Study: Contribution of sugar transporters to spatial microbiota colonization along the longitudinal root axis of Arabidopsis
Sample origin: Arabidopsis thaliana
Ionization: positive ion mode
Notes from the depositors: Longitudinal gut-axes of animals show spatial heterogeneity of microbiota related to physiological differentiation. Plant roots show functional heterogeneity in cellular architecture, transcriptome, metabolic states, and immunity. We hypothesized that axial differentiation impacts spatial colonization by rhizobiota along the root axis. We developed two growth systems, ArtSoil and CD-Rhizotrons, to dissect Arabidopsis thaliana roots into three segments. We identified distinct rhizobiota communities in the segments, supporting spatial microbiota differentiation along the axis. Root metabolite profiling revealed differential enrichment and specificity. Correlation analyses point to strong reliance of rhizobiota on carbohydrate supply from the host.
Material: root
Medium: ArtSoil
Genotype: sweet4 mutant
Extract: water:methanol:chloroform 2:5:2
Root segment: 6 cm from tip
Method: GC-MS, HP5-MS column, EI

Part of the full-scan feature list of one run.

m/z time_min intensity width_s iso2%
132.1 7.68 5.1e5 1 -
73.1 7.68 3.6e5 2 -
89.0 7.68 6.7e4 1 6
102.1 7.68 2.6e4 1 -
103.0 7.68 1.6e4 2 -
176.1 7.68 1.2e4 1 11
211.0 7.69 2.2e4 1 11
71.1 7.73 8.0e4 2 -
85.1 7.73 5.2e4 2 -
70.1 7.73 1.9e4 2 -
170.2 7.73 1.2e4 1 -
126.0 7.74 1.3e4 2 -
228.1 7.92 2.4e5 1 4
73.1 7.92 2.1e5 2 -
184.0 7.92 1.2e5 1 4
134.0 7.92 8.7e4 2 21
110.0 7.92 7.1e4 1 -
72.1 7.92 1.2e4 2 -
281.1 7.96 2.9e4 1 20
144.1 7.99 1.4e5 1 6
218.1 7.99 3.1e4 2 -
169.0 8.03 1.5e4 1 9
169.0 8.08 1.3e4 1 -
281.0 8.16 1.2e5 1 17
207.0 8.16 1.6e4 2 13
73.1 8.16 7.7e4 3 -
369.1 8.16 3.8e4 1 23
146.1 8.17 1.3e4 2 -
74.1 8.17 1.3e4 2 -
171.1 8.17 1.0e5 2 13
189.1 8.17 8.6e4 1 11
99.0 8.17 2.1e4 2 -
73.1 8.28 1.0e5 2 -
117.1 8.28 5.0e4 1 11
116.1 8.28 2.3e4 1 -
180.1 8.28 2.1e4 2 7
131.1 8.28 6.5e4 1 11
179.0 8.32 8.0e4 1 5
105.0 8.32 4.3e4 1 -
135.0 8.32 4.0e4 1 5
110.0 8.33 1.3e4 1 9
175.1 8.42 2.3e5 1 1
190.1 8.42 4.2e4 1 2
85.1 8.45 1.3e4 2 -
201.1 8.46 3.0e4 1 7
117.0 8.46 2.0e4 2 -
131.1 8.50 2.9e4 2 -
84.1 8.52 3.0e4 1 -
174.1 8.57 2.3e5 1 8
73.1 8.57 7.2e4 2 -
100.0 8.57 2.7e4 1 10
86.1 8.57 2.3e4 1 -
158.1 8.62 5.4e4 1 5
71.1 8.64 2.3e4 2 -
85.1 8.64 1.7e4 2 -
117.0 8.65 1.1e5 2 -
103.0 8.65 9.7e4 2 -
218.1 8.65 6.8e4 1 10
204.1 8.65 3.0e4 1 -
129.0 8.65 2.2e4 2 -
203.0 8.65 2.0e4 1 -
87.0 8.65 1.7e4 2 -
147.1 8.65 5.5e5 2 11
205.1 8.65 2.8e5 2 -
116.0 8.65 1.7e4 2 -
89.0 8.65 1.3e4 2 -
299.1 8.66 8.4e6 2 19
314.1 8.66 2.1e6 1 14
73.1 8.66 1.6e6 2 8
283.0 8.66 6.4e5 1 15
207.0 8.66 5.4e5 2 17
133.0 8.66 4.2e5 2 -
193.0 8.66 3.7e5 2 21
191.0 8.66 3.1e5 2 -
225.0 8.66 2.6e5 2 -
211.0 8.66 2.5e5 2 9
135.0 8.66 1.5e5 2 29
131.0 8.66 1.2e5 2 -
189.0 8.66 8.9e4 2 -
151.0 8.66 8.4e4 2 12
269.0 8.66 7.9e4 1 13
227.0 8.66 7.9e4 2 8
221.1 8.66 7.8e4 2 18
115.0 8.66 6.0e4 2 -
119.0 8.66 5.8e4 2 -
181.0 8.66 5.3e4 2 24
77.0 8.66 5.1e4 2 -
177.0 8.66 5.0e4 2 -
179.0 8.66 4.4e4 2 -
165.0 8.66 3.8e4 2 -
121.0 8.66 3.6e4 2 28
253.0 8.66 3.5e4 1 -
267.0 8.66 3.1e4 2 -
105.0 8.66 3.0e4 2 -
255.0 8.66 2.8e4 2 12
163.0 8.66 2.4e4 2 -
132.1 8.66 2.3e4 2 -
190.0 8.66 2.2e4 2 -
166.9 8.66 1.9e4 2 12
61.0 8.66 1.7e4 2 20
178.0 8.66 1.5e4 2 -
197.0 8.66 1.5e4 2 -
107.0 8.66 1.4e4 2 21
239.0 8.66 1.3e4 2 28
173.1 8.73 1.3e4 1 -
183.0 8.79 1.6e4 1 -
180.0 8.83 1.4e4 2 -
158.1 8.87 3.7e4 1 5
142.1 8.91 1.7e4 1 6
174.1 9.02 6.5e4 2 8
248.1 9.02 1.4e4 2 15
247.1 9.03 1.6e4 1 -
341.0 9.09 6.8e4 1 23
429.1 9.09 3.1e4 2 -
325.0 9.09 1.4e4 1 23
227.1 9.27 1.5e4 1 4
215.1 9.51 4.1e4 1 6
132.0 9.51 1.2e4 2 -
73.1 9.51 6.3e4 2 -
82.1 9.51 1.5e4 1 -
115.1 9.51 4.3e5 1 7
145.1 9.51 4.2e5 1 -
97.1 9.51 4.1e5 1 4
127.1 9.51 2.3e5 2 -
129.1 9.51 1.7e5 1 15
69.1 9.51 1.4e5 2 -
111.1 9.51 9.4e4 1 28
128.1 9.51 8.7e4 1 -
109.1 9.51 8.3e4 1 -
72.1 9.51 5.9e4 2 -
71.1 9.51 5.4e4 1 -
83.1 9.51 3.9e4 2 -
87.1 9.51 3.4e4 2 20
85.1 9.51 2.8e4 2 -
201.2 9.51 2.6e4 2 3
114.1 9.51 2.6e4 1 -
84.1 9.51 2.6e4 1 -
95.1 9.51 1.8e4 1 -
70.1 9.51 1.8e4 2 -
110.1 9.51 1.8e4 1 -
96.1 9.51 1.7e4 2 -
149.0 9.60 2.2e4 2 8
193.0 9.60 1.7e4 2 8
204.1 9.60 3.4e5 1 9
73.1 9.60 1.4e5 2 -
100.0 9.60 4.2e4 1 -
188.1 9.60 3.4e4 1 -
116.0 9.60 1.5e4 1 -
133.0 9.60 1.4e4 2 -
189.1 9.60 1.3e4 1 -
218.1 9.60 2.0e5 1 9
278.1 9.60 2.3e4 1 15
306.1 9.60 1.4e4 1 16
156.1 9.64 5.8e4 2 5
141.1 9.72 1.7e4 1 8
117.1 9.82 1.3e4 2 -
201.2 9.83 2.7e4 1 7
218.1 9.90 1.4e5 2 -
73.1 9.90 1.4e5 2 -
219.1 9.90 1.4e5 2 11
117.1 9.90 8.2e4 2 6
291.1 9.90 5.5e4 1 -
101.1 9.90 3.7e4 2 -
292.1 9.90 3.4e4 2 -
129.0 9.90 1.9e4 2 -
100.0 9.90 1.8e4 2 -
131.0 9.90 1.5e4 2 -
130.0 9.90 1.3e4 2 -
128.1 9.90 2.1e4 2 -
293.1 9.90 1.3e4 2 7
71.1 9.91 2.3e4 2 -
85.1 9.91 1.7e4 2 -
221.1 9.99 5.6e4 2 13
281.0 9.99 1.9e4 2 -
201.1 10.03 3.0e4 2 6
145.1 10.04 1.5e4 2 -
73.1 10.22 5.1e4 2 -
160.1 10.22 4.3e4 1 5
130.0 10.22 1.9e4 2 -
117.0 10.22 1.3e4 2 -
116.1 10.22 1.2e4 2 -
218.1 10.39 1.4e4 1 11
243.1 10.46 1.8e4 2 12
155.1 10.77 2.4e4 2 5
281.0 10.89 3.0e4 2 19
73.1 10.92 1.3e5 2 -
233.1 10.92 5.1e4 2 11
189.1 10.92 2.2e4 2 -
133.0 10.92 1.9e4 2 -
190.1 10.92 1.8e4 2 -
191.1 10.92 1.4e4 2 -
175.0 10.92 1.3e4 2 18
245.1 10.93 2.7e4 2 13
174.1 11.02 1.5e4 4 10
73.0 11.02 5.0e4 2 -
117.0 11.03 3.1e4 2 10
116.1 11.03 1.8e4 2 -
97.1 11.11 8.1e4 2 7
69.0 11.11 4.1e4 2 -
111.1 11.11 2.0e4 2 -
